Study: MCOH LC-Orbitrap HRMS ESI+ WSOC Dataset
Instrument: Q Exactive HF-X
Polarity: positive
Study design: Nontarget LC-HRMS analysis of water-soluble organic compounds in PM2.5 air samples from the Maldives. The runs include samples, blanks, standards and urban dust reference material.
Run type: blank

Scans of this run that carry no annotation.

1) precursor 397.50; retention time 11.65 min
| n | Mass | Relative intensity |
| --- | --- | --- |
| 1 | 55.0181 | 4 |
| 2 | 58.0654 | 8 |
| 3 | 59.0606 | 56 |
| 4 | 62.0602 | 6 |
| 5 | 79.0590 | 7 |
| 6 | 81.0772 | 10 |
| 7 | 84.0874 | 14 |
| 8 | 89.0657 | 7 |
| 9 | 99.0474 | 4 |
| 10 | 102.0936 | 100 |
| 11 | 103.0970 | 6 |
| 12 | 123.1167 | 24 |
| 13 | 133.0858 | 6 |
| 14 | 316.2115 | 27 |
| 15 | 317.2149 | 5 |

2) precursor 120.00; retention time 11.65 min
| n | Mass | Relative intensity |
| --- | --- | --- |
| 1 | 53.0389 | 16 |
| 2 | 55.0545 | 44 |
| 3 | 58.0653 | 100 |
| 4 | 59.0606 | 26 |
| 5 | 59.0731 | 79 |
| 6 | 60.0446 | 100 |
| 7 | 62.9292 | 22 |
| 8 | 65.0387 | 37 |
| 9 | 67.0543 | 95 |
| 10 | 69.0699 | 29 |
| 11 | 79.0589 | 43 |
| 12 | 81.0772 | 47 |
| 13 | 91.0593 | 63 |
| 14 | 95.0534 | 14 |
| 15 | 100.0790 | 18 |
| 16 | 105.0710 | 16 |
| 17 | 109.1011 | 14 |
| 18 | 118.0861 | 64 |

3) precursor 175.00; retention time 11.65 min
| n | Mass | Relative intensity |
| --- | --- | --- |
| 1 | 55.0545 | 27 |
| 2 | 58.0653 | 22 |
| 3 | 59.0606 | 23 |
| 4 | 62.9292 | 68 |
| 5 | 63.9287 | 28 |
| 6 | 64.9274 | 34 |
| 7 | 65.0387 | 25 |
| 8 | 79.0590 | 22 |
| 9 | 81.0772 | 23 |
| 10 | 83.0930 | 35 |
| 11 | 91.0594 | 36 |
| 12 | 93.0741 | 27 |
| 13 | 100.1154 | 21 |
| 14 | 107.0867 | 27 |
| 15 | 118.0862 | 55 |
| 16 | 135.0439 | 25 |
| 17 | 138.9926 | 100 |
| 18 | 140.9908 | 46 |

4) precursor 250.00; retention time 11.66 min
| n | Mass | Relative intensity |
| --- | --- | --- |
| 1 | 59.0494 | 13 |
| 2 | 59.0606 | 30 |
| 3 | 65.0387 | 9 |
| 4 | 69.9924 | 77 |
| 5 | 70.0288 | 32 |
| 6 | 73.0648 | 8 |
| 7 | 79.0590 | 7 |
| 8 | 91.0594 | 13 |
| 9 | 93.0741 | 9 |
| 10 | 95.0534 | 6 |
| 11 | 107.0867 | 6 |
| 12 | 113.0345 | 100 |
| 13 | 156.0403 | 9 |
| 14 | 182.0560 | 49 |
| 15 | 200.0665 | 64 |
| 16 | 226.0820 | 7 |
| 17 | 244.0927 | 97 |
| 18 | 245.0963 | 9 |

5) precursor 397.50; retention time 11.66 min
| n | Mass | Relative intensity |
| --- | --- | --- |
| 1 | 55.0181 | 5 |
| 2 | 58.0654 | 9 |
| 3 | 59.0606 | 75 |
| 4 | 62.0602 | 6 |
| 5 | 67.0543 | 4 |
| 6 | 79.0590 | 9 |
| 7 | 81.0772 | 11 |
| 8 | 84.0874 | 16 |
| 9 | 87.0500 | 4 |
| 10 | 89.0657 | 8 |
| 11 | 99.0474 | 5 |
| 12 | 102.0936 | 100 |
| 13 | 103.0970 | 5 |
| 14 | 123.1168 | 23 |
| 15 | 133.0858 | 6 |
| 16 | 316.2115 | 26 |
| 17 | 317.2150 | 5 |

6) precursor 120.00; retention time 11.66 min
| n | Mass | Relative intensity |
| --- | --- | --- |
| 1 | 51.0233 | 13 |
| 2 | 53.0389 | 17 |
| 3 | 55.0545 | 46 |
| 4 | 58.0653 | 100 |
| 5 | 59.0606 | 24 |
| 6 | 59.0732 | 78 |
| 7 | 60.0446 | 96 |
| 8 | 62.9292 | 19 |
| 9 | 65.0387 | 33 |
| 10 | 67.0543 | 97 |
| 11 | 69.0699 | 28 |
| 12 | 79.0590 | 40 |
| 13 | 81.0772 | 45 |
| 14 | 91.0594 | 61 |
| 15 | 100.0790 | 19 |
| 16 | 105.0710 | 14 |
| 17 | 109.1012 | 15 |
| 18 | 118.0862 | 60 |

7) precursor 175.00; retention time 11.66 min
| n | Mass | Relative intensity |
| --- | --- | --- |
| 1 | 55.0545 | 29 |
| 2 | 58.0654 | 24 |
| 3 | 59.0606 | 26 |
| 4 | 62.9292 | 57 |
| 5 | 63.9287 | 30 |
| 6 | 64.9274 | 27 |
| 7 | 65.0387 | 28 |
| 8 | 67.0543 | 19 |
| 9 | 79.0590 | 21 |
| 10 | 81.0772 | 24 |
| 11 | 83.0930 | 34 |
| 12 | 91.0594 | 40 |
| 13 | 93.0741 | 26 |
| 14 | 107.0867 | 24 |
| 15 | 118.0862 | 59 |
| 16 | 135.0440 | 28 |
| 17 | 138.9927 | 100 |
| 18 | 140.9909 | 45 |

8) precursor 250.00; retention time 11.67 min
| n | Mass | Relative intensity |
| --- | --- | --- |
| 1 | 59.0494 | 15 |
| 2 | 59.0606 | 31 |
| 3 | 65.0387 | 8 |
| 4 | 69.9924 | 75 |
| 5 | 70.0288 | 31 |
| 6 | 73.0648 | 5 |
| 7 | 79.0590 | 7 |
| 8 | 91.0594 | 14 |
| 9 | 93.0741 | 10 |
| 10 | 95.0534 | 6 |
| 11 | 107.0867 | 6 |
| 12 | 113.0345 | 100 |
| 13 | 156.0403 | 8 |
| 14 | 182.0560 | 50 |
| 15 | 200.0664 | 65 |
| 16 | 226.0821 | 7 |
| 17 | 244.0926 | 100 |
| 18 | 245.0964 | 9 |

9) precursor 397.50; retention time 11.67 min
| n | Mass | Relative intensity |
| --- | --- | --- |
| 1 | 55.0181 | 4 |
| 2 | 58.0654 | 8 |
| 3 | 59.0606 | 94 |
| 4 | 62.0602 | 6 |
| 5 | 79.0590 | 9 |
| 6 | 81.0772 | 10 |
| 7 | 84.0874 | 14 |
| 8 | 87.0500 | 5 |
| 9 | 89.0657 | 9 |
| 10 | 99.0474 | 6 |
| 11 | 102.0936 | 100 |
| 12 | 103.0970 | 6 |
| 13 | 123.1168 | 25 |
| 14 | 133.0858 | 9 |
| 15 | 316.2115 | 28 |
| 16 | 317.2149 | 5 |

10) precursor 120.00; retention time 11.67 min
| n | Mass | Relative intensity |
| --- | --- | --- |
| 1 | 51.0233 | 14 |
| 2 | 53.0389 | 19 |
| 3 | 55.0545 | 45 |
| 4 | 58.0654 | 94 |
| 5 | 59.0606 | 26 |
| 6 | 59.0732 | 76 |
| 7 | 60.0446 | 100 |
| 8 | 62.9292 | 21 |
| 9 | 65.0387 | 33 |
| 10 | 67.0543 | 100 |
| 11 | 69.0699 | 30 |
| 12 | 79.0590 | 42 |
| 13 | 81.0772 | 47 |
| 14 | 91.0594 | 61 |
| 15 | 100.0790 | 24 |
| 16 | 105.0711 | 14 |
| 17 | 109.1012 | 14 |
| 18 | 118.0862 | 58 |

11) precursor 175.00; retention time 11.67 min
| n | Mass | Relative intensity |
| --- | --- | --- |
| 1 | 55.0545 | 34 |
| 2 | 58.0654 | 27 |
| 3 | 59.0606 | 31 |
| 4 | 62.9292 | 76 |
| 5 | 63.9287 | 37 |
| 6 | 64.9274 | 37 |
| 7 | 65.0387 | 37 |
| 8 | 79.0590 | 25 |
| 9 | 81.0772 | 28 |
| 10 | 83.0930 | 40 |
| 11 | 91.0594 | 45 |
| 12 | 93.0741 | 32 |
| 13 | 100.1154 | 24 |
| 14 | 107.0867 | 31 |
| 15 | 118.0862 | 65 |
| 16 | 135.0440 | 32 |
| 17 | 138.9926 | 100 |
| 18 | 140.9908 | 46 |

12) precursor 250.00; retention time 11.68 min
| n | Mass | Relative intensity |
| --- | --- | --- |
| 1 | 59.0494 | 17 |
| 2 | 59.0606 | 33 |
| 3 | 65.0387 | 8 |
| 4 | 69.9924 | 77 |
| 5 | 70.0288 | 33 |
| 6 | 73.0648 | 6 |
| 7 | 79.0590 | 7 |
| 8 | 91.0593 | 13 |
| 9 | 93.0741 | 8 |
| 10 | 95.0534 | 6 |
| 11 | 113.0345 | 100 |
| 12 | 149.0233 | 6 |
| 13 | 156.0403 | 8 |
| 14 | 182.0560 | 48 |
| 15 | 200.0664 | 64 |
| 16 | 226.0820 | 7 |
| 17 | 244.0926 | 100 |
| 18 | 245.0964 | 10 |
